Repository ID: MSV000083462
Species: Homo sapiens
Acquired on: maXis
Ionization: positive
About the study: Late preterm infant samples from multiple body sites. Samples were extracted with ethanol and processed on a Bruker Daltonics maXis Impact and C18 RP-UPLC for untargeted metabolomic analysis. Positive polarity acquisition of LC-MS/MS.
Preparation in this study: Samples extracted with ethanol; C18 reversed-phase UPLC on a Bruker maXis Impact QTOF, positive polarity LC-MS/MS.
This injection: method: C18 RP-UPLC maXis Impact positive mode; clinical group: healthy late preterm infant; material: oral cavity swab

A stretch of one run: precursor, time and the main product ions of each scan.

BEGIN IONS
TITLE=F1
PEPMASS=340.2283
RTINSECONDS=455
105.0367 31
161.0697 10
163.0316 10
163.0798 26
181.0418 7
183.0841 9
189.0483 10
205.0990 6
207.0599 29
225.0709 6
227.1127 7
233.0761 22
249.1219 11
251.0872 34
277.1031 25
318.2155 16
321.1313 7
340.2289 100
END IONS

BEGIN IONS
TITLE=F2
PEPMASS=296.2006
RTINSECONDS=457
119.0046 11
139.0564 14
145.0215 13
148.0604 10
161.0702 39
163.0330 33
181.0443 26
183.0824 49
189.0488 24
205.0973 35
207.0601 55
225.0717 13
233.0755 46
251.0871 63
252.0920 7
274.1866 12
277.1033 36
296.2005 100
END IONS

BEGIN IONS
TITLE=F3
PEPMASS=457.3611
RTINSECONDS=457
119.0908 1
135.1208 1
189.1690 6
207.1805 13
208.1832 3
215.1478 2
229.1644 12
230.1663 2
231.1799 2
233.1598 8
234.1650 1
247.1772 5
283.2134 1
399.3203 2
437.3530 7
438.3562 3
455.3632 8
457.3619 100
END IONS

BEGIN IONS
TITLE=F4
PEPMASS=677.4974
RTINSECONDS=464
133.0896 1
337.1129 8
338.1162 1
365.1447 19
366.1499 3
675.4833 2
677.4981 100
END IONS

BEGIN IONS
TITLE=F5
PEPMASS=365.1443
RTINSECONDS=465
243.1049 9
365.1451 100
END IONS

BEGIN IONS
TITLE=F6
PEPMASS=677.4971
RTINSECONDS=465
337.1120 13
338.1143 2
365.1441 22
366.1473 4
675.4691 1
677.4974 100
END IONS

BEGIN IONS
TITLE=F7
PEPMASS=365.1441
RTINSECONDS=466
105.0368 8
177.0115 6
243.1079 9
365.1443 100
END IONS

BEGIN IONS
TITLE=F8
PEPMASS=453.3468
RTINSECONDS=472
89.0631 5
125.0623 5
133.0891 7
135.1221 5
139.0791 5
163.1163 6
205.1636 27
215.1495 6
229.1633 19
230.1688 4
233.1580 29
247.1740 9
383.3399 6
395.2140 10
435.3345 17
436.3437 5
451.2778 100
453.3433 30
END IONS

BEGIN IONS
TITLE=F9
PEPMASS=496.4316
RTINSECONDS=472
71.0888 15
83.0887 6
85.1038 11
89.0632 66
113.1353 12
133.0894 96
134.0938 8
177.1178 26
195.1236 6
197.2309 7
239.1510 7
283.1836 43
439.2094 7
479.4095 19
493.3376 100
494.2681 6
494.3444 48
494.5784 21
END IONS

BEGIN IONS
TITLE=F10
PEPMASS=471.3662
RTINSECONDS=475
109.1060 10
123.0826 9
143.0771 10
145.1029 11
147.1233 10
159.1198 10
189.1667 10
261.1187 10
339.2758 10
383.3391 34
384.3478 18
409.3140 10
423.3367 17
425.3513 29
426.3559 22
453.3463 100
454.3481 39
469.3528 36
END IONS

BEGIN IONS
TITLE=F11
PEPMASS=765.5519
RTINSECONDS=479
177.1172 1
337.1152 1
449.3117 21
450.3149 7
451.3210 1
762.5125 1
763.5283 1
765.5501 100
END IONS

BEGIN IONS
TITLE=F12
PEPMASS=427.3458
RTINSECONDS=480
107.0891 2
121.1042 2
123.1211 2
135.1198 2
145.1030 2
149.1349 2
159.1186 2
171.1225 2
185.1382 2
199.1509 2
243.1903 2
273.2257 7
311.2995 6
381.3232 27
382.3250 9
411.3636 2
424.4963 2
427.3448 100
END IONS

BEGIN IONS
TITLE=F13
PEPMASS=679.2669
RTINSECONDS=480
133.0887 6
337.1123 51
338.1154 8
365.1436 100
366.1474 22
677.4949 70
END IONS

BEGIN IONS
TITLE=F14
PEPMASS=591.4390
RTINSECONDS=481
411.3708 100
412.3742 29
589.4402 61
END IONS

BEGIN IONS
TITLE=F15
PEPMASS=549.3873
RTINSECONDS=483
200.1070 1
201.1181 1
230.1174 1
337.1111 5
338.1129 1
381.1964 1
421.2275 1
545.4197 1
546.4159 12
546.8632 1
547.3732 3
547.4176 4
549.3867 100
END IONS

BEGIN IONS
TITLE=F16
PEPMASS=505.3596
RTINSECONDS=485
95.0881 1
111.0461 1
156.0785 2
215.0898 1
337.1679 2
338.1668 1
377.2046 2
502.3882 14
503.2851 1
503.3467 2
503.3914 4
505.3594 100
END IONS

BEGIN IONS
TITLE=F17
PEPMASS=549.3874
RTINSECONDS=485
337.1102 5
546.4172 100
547.4199 27
549.3874 89
END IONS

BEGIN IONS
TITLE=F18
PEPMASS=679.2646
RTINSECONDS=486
337.1114 47
338.1152 8
365.1430 100
366.1463 21
677.4935 25
END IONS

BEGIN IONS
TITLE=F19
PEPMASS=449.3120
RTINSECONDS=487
133.0934 1
184.9546 1
339.2284 1
362.2583 3
389.3462 1
406.3275 1
429.3423 1
447.2853 1
447.3149 2
449.3109 100
END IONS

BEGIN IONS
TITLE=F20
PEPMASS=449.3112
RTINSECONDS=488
85.1028 2
93.0716 3
133.0886 7
153.0969 3
177.1157 4
184.9513 3
195.1274 2
239.1525 2
339.2389 3
362.2639 3
447.2543 3
447.3229 4
449.3123 100
END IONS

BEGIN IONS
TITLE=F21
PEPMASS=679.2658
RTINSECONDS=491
337.1111 48
338.1136 10
365.1428 100
366.1465 19
END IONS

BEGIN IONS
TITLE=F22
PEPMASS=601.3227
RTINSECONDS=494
177.0320 3
179.0715 11
259.0389 15
315.1029 39
316.1058 5
443.1895 3
445.2064 3
471.1857 10
472.1875 2
499.2542 12
500.2569 3
501.2672 5
527.2479 16
528.2494 4
545.2595 16
546.2632 6
599.4224 3
601.3230 100
END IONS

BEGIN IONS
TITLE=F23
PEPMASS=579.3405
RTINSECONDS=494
152.9982 6
162.9819 7
180.9931 46
199.0043 8
216.9933 9
219.0088 7
235.0043 30
237.0562 9
244.9890 18
262.9999 100
264.0037 9
291.0688 4
319.0632 13
375.1271 5
393.1368 5
449.2021 7
END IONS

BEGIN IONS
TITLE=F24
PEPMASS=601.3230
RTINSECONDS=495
177.0315 3
179.0715 12
259.0394 16
260.0435 2
315.1025 39
316.1059 6
427.1964 2
443.1882 4
471.1840 9
472.1849 2
499.2535 13
500.2558 3
501.2671 4
527.2485 16
528.2516 4
545.2587 15
546.2646 5
601.3231 100
END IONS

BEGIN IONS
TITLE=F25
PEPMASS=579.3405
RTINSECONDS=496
152.9972 6
162.9816 8
180.9930 52
199.0041 9
216.9935 7
219.0096 10
235.0045 33
237.0567 10
244.9893 18
262.9997 100
264.0036 8
319.0638 13
375.1267 6
393.1386 5
449.2026 7
END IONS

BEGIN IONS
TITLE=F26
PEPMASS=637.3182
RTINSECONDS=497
147.1200 6
239.0518 5
325.2030 4
337.0286 20
393.0933 31
469.1252 4
525.1895 30
526.1933 7
581.2537 100
582.2573 32
583.2603 6
637.3190 42
END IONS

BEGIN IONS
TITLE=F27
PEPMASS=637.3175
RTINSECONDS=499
147.1192 8
239.0501 5
337.0297 30
338.0329 5
393.0938 42
394.0974 7
469.1257 6
525.1895 32
526.1940 8
581.2541 100
582.2568 31
583.2569 6
637.3179 37
END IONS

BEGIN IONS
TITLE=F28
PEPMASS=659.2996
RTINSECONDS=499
583.2583 3
601.3272 2
639.3254 2
656.4496 3
657.4681 44
659.3009 100
END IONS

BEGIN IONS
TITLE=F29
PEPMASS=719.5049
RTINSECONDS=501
241.1464 5
337.1114 18
338.1118 6
365.1431 4
716.4767 26
716.9770 23
717.3929 5
717.4893 26
717.5264 29
717.9780 7
719.5052 100
END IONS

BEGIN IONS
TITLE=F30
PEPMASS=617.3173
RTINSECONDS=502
179.0716 10
259.0379 12
269.1403 29
315.1010 27
331.0983 8
389.1772 13
393.9769 14
413.9839 8
455.9900 11
476.0013 13
477.9941 24
540.0146 55
558.0216 22
561.2549 9
613.9301 7
614.4392 22
615.4493 15
617.3170 100
END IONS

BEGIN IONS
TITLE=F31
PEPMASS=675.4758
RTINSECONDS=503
337.1100 51
365.1425 100
366.1449 10
672.4473 12
672.9517 8
673.4947 14
675.4748 44
END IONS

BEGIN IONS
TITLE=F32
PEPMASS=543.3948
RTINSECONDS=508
195.0701 3
223.0649 6
251.0593 19
269.0692 4
325.1364 4
337.1103 10
505.2979 2
540.3533 3
540.4108 4
541.3664 8
541.4161 16
543.3951 100
END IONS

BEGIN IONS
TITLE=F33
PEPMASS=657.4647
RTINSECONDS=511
89.0620 1
177.1147 1
309.2856 1
310.2899 1
337.1086 3
338.1101 2
339.1141 2
611.4118 2
611.9121 1
654.4572 2
655.4626 5
657.4641 100
END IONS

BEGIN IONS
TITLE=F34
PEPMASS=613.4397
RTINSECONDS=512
125.1375 1
133.0883 1
277.2250 1
309.2828 1
310.2841 2
317.1739 2
337.1073 1
337.1372 1
610.3475 2
610.4434 1
610.9385 1
611.3383 2
611.4182 21
611.9190 13
613.4388 100
END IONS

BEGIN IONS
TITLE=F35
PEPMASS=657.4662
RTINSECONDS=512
337.1068 3
338.1180 3
339.1190 5
340.1176 5
653.9445 3
655.4839 9
657.4663 100
END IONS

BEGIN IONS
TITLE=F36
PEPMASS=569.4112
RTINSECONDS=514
133.0891 2
209.1196 2
337.1118 3
567.3696 2
569.4115 100
END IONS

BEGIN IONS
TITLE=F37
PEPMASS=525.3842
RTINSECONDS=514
211.0978 4
313.2887 1
522.6107 3
523.3688 17
525.3850 100
END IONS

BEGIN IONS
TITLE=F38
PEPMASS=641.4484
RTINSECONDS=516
99.0823 1
117.0934 4
157.1070 1
175.1372 2
186.1268 2
305.1598 3
325.2037 13
326.2081 2
337.1093 14
338.1110 1
371.2463 2
389.2582 2
447.2987 2
505.3369 2
621.4311 1
638.4380 2
639.4431 5
641.4459 100
END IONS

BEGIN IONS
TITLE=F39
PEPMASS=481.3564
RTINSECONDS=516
478.3447 7
479.3607 5
481.3561 100
END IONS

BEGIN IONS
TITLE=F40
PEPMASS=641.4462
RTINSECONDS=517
117.0919 2
175.1350 3
186.1267 2
305.1619 2
325.2053 10
326.2133 2
331.2137 2
337.1084 7
338.1151 2
389.2571 3
447.3002 2
505.3426 2
563.3879 2
621.4233 2
639.3890 2
639.4272 2
639.4556 3
641.4476 100
END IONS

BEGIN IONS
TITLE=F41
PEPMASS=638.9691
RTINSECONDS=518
115.0780 13
117.0930 39
157.1258 15
175.1360 29
186.1289 14
305.1588 17
309.2873 13
325.2032 77
331.2166 18
337.1106 100
365.3521 14
389.2527 27
447.2993 30
505.3349 18
622.4376 12
635.4384 16
636.4311 15
637.4402 17
END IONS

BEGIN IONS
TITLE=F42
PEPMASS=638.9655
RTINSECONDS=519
117.0932 21
133.0866 12
157.1076 16
175.1376 23
199.1371 17
305.1586 15
313.1986 13
325.2044 100
331.2135 15
337.1122 65
389.2579 18
447.3031 19
505.3488 16
621.4358 13
635.4329 17
636.4278 21
636.5019 13
637.4482 24
END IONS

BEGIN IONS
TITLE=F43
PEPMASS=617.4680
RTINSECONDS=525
115.0798 2
289.9464 2
291.9440 2
331.9572 3
337.1122 3
351.9621 2
393.9757 5
413.9841 6
415.9789 5
455.9937 6
457.9911 2
475.9989 6
477.9949 12
540.0139 32
558.0226 12
615.3961 4
615.4460 6
617.4687 100
END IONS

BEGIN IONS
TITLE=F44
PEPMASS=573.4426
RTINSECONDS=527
149.0613 3
150.0661 1
261.1128 2
337.1095 10
338.1148 2
365.1409 4
411.3744 1
571.4290 4
573.4435 100
END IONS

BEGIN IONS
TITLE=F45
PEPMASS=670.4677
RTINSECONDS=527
117.0928 4
175.1344 2
177.1111 2
186.1261 2
226.9654 1
233.1784 2
313.2009 2
325.2040 2
337.1085 2
365.1403 4
447.2968 2
505.3345 1
563.3826 2
667.4701 4
667.5200 6
668.4536 2
668.5222 5
670.4660 100
END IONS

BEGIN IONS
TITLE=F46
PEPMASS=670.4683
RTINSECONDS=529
117.0942 2
175.1378 2
186.1286 1
313.2051 2
325.2053 1
331.2132 2
365.1393 3
389.2596 2
429.2906 1
447.3017 2
505.3408 1
563.3848 2
621.4279 2
667.4054 2
667.4727 2
667.5250 4
668.5334 2
670.4667 100
END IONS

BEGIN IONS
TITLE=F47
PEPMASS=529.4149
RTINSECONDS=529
527.3414 3
527.3943 3
529.4161 100
END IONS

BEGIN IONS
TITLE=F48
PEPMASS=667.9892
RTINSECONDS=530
87.0468 27
117.0928 100
157.1053 28
175.1354 68
186.1271 29
233.1796 57
313.2039 29
325.2050 39
331.2119 68
337.1086 49
365.1447 53
389.2580 61
447.2966 76
505.3395 57
563.3785 66
621.4321 54
665.4785 46
665.5130 72
END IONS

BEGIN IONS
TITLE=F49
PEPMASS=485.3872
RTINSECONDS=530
483.3604 3
485.3885 100
END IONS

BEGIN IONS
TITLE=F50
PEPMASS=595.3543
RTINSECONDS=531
95.0861 3
133.0883 3
177.1154 3
199.1340 4
261.1349 6
337.1109 6
465.2128 4
483.2285 3
537.2760 10
538.2825 3
539.2892 11
540.2934 6
592.3952 6
593.3417 33
593.4057 5
593.4890 3
595.3535 100
END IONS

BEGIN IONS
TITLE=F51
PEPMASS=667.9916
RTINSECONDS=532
115.0773 30
117.0917 100
133.0881 19
157.1074 20
175.1378 60
186.1272 31
233.1789 39
313.2024 31
325.2025 34
331.2182 33
337.1069 40
365.1413 19
389.2575 38
447.2971 52
505.3414 55
563.3876 44
665.4459 30
665.5015 64
END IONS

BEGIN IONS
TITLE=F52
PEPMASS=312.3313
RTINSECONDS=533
88.0781 12
95.0520 3
105.0352 26
149.0613 52
310.3157 4
312.3317 100
END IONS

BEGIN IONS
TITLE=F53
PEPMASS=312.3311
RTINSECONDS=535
88.0782 14
95.0506 5
105.0357 46
116.9738 10
118.9699 5
135.0827 12
139.9900 6
149.0623 100
150.0623 4
310.3170 6
312.3300 92
END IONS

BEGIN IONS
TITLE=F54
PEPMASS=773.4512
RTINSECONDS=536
337.1097 27
338.1133 5
459.3302 100
460.3331 34
461.3362 6
END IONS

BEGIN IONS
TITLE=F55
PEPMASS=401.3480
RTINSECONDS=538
105.0391 5
133.1024 11
145.1047 6
159.1162 6
161.1388 7
163.0819 6
173.1334 6
175.1140 8
291.2742 22
292.2775 8
383.3419 8
399.3122 100
401.3477 21
END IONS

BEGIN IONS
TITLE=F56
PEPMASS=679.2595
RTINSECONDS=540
337.1094 48
338.1115 9
365.1408 100
366.1447 24
END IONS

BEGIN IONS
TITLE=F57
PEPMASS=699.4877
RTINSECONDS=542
117.0931 4
157.1068 1
157.1239 1
175.1357 2
186.1273 1
331.2134 1
337.1063 2
389.2545 3
447.3023 3
448.3001 1
505.3401 3
506.3485 1
563.3846 2
564.3824 1
621.4296 3
679.4666 2
697.4662 1
699.4875 100
END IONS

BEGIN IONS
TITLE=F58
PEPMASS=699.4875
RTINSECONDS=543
117.0923 4
175.1347 2
186.1264 1
233.1754 1
313.2039 2
331.2153 2
337.1068 1
389.2564 4
447.2984 4
505.3411 2
506.3459 1
563.3797 2
564.3867 1
621.4259 2
622.4305 1
679.4682 2
697.4675 1
699.4878 100
END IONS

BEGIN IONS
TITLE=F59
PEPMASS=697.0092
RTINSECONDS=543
99.0823 33
117.0931 81
157.1057 29
157.1244 41
175.1346 56
186.1269 38
233.1773 34
313.2032 48
331.2126 39
389.2539 77
447.3004 100
505.3412 77
563.3834 33
621.4250 59
679.4708 46
693.4614 86
694.4728 67
695.4737 35
END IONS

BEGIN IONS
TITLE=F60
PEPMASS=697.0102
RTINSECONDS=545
115.0773 60
117.0914 84
157.1228 37
175.1361 74
186.1248 31
233.1770 42
291.2195 26
313.2030 30
389.2557 61
447.2991 100
505.3427 91
563.3765 51
564.3961 27
621.4308 67
679.4719 64
693.4793 47
694.4756 61
695.4761 26
END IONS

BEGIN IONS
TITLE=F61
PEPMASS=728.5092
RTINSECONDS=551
117.0926 7
175.1342 2
186.1275 3
233.1746 2
337.1117 3
389.2544 5
447.2982 4
505.3440 3
563.3874 3
621.4255 3
724.9789 4
725.5020 17
725.8428 19
725.9780 3
726.1757 15
726.5105 5
726.8452 3
728.5092 100
END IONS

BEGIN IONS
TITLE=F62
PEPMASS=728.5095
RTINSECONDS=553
117.0925 3
157.1062 2
175.1349 2
186.1263 2
233.1761 2
389.2520 2
447.2982 5
448.3041 2
505.3413 3
563.3833 3
621.4229 2
679.4753 2
724.9794 2
725.5061 11
725.8442 11
726.1781 8
726.5119 3
728.5082 100
END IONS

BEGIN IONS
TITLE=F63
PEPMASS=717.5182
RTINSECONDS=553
87.0466 23
99.0839 31
115.0775 36
117.0924 100
157.1056 30
157.1251 29
175.1358 80
186.1276 34
233.1784 40
313.2050 29
331.2153 29
389.2560 66
409.2740 24
447.2976 88
505.3418 93
563.3833 77
621.4219 56
679.4712 39
END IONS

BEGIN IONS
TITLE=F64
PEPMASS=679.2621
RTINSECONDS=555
337.1086 50
338.1141 8
365.1410 100
366.1435 23
END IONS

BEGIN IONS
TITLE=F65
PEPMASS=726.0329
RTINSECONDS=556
115.0771 39
117.0928 100
157.1079 26
157.1226 31
175.1351 61
186.1261 59
233.1768 26
313.2012 22
331.2153 28
337.1083 85
389.2583 55
447.2986 68
505.3403 61
506.3477 29
563.3823 62
564.3922 26
621.4257 66
679.4654 37
END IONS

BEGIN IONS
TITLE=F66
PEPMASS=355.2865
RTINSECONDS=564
338.3419 6
353.2657 5
355.2863 100
END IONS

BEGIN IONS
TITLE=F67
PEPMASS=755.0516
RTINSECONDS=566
115.0768 17
117.0930 100
157.1065 41
175.1346 79
186.1261 37
233.1775 49
313.2003 24
331.2133 23
389.2569 79
447.2939 63
448.2984 21
505.3404 69
506.3418 20
563.3837 55
564.3854 18
621.4252 55
679.4705 44
737.5131 34
END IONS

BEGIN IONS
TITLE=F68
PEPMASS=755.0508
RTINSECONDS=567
115.0768 28
117.0921 72
157.1050 46
175.1363 63
186.1258 66
215.1487 26
233.1758 30
331.2116 27
389.2547 65
447.2975 100
448.3008 28
505.3416 57
563.3820 74
621.4261 49
679.4689 56
680.4739 31
737.5074 34
738.5162 29
END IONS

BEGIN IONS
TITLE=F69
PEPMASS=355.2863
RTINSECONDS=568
115.9639 5
355.2849 100
END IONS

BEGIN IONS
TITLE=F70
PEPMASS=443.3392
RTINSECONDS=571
179.0720 9
233.0824 4
315.1006 7
389.1739 10
441.3232 6
443.3386 100
END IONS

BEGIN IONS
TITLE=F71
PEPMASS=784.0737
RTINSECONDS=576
115.0787 32
117.0929 100
157.1073 48
157.1246 47
175.1354 84
184.0757 51
186.1260 71
215.1491 29
233.1759 54
337.1090 36
389.2559 76
390.2585 33
447.2975 88
505.3436 72
563.3817 62
621.4306 58
679.4661 67
737.5152 39
END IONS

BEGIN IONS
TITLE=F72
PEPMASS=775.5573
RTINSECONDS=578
99.0816 28
115.0784 29
117.0928 100
157.1046 36
157.1248 33
175.1346 85
186.1259 46
233.1769 49
313.2021 19
331.2138 23
389.2552 78
447.2984 97
505.3409 78
563.3824 62
621.4229 54
679.4715 45
680.4722 21
737.5087 31
END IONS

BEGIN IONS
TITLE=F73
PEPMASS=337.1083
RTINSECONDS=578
335.1854 9
337.1088 100
END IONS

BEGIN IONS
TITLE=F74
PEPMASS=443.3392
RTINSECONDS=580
179.0695 5
315.0987 5
441.3302 5
443.3395 100
END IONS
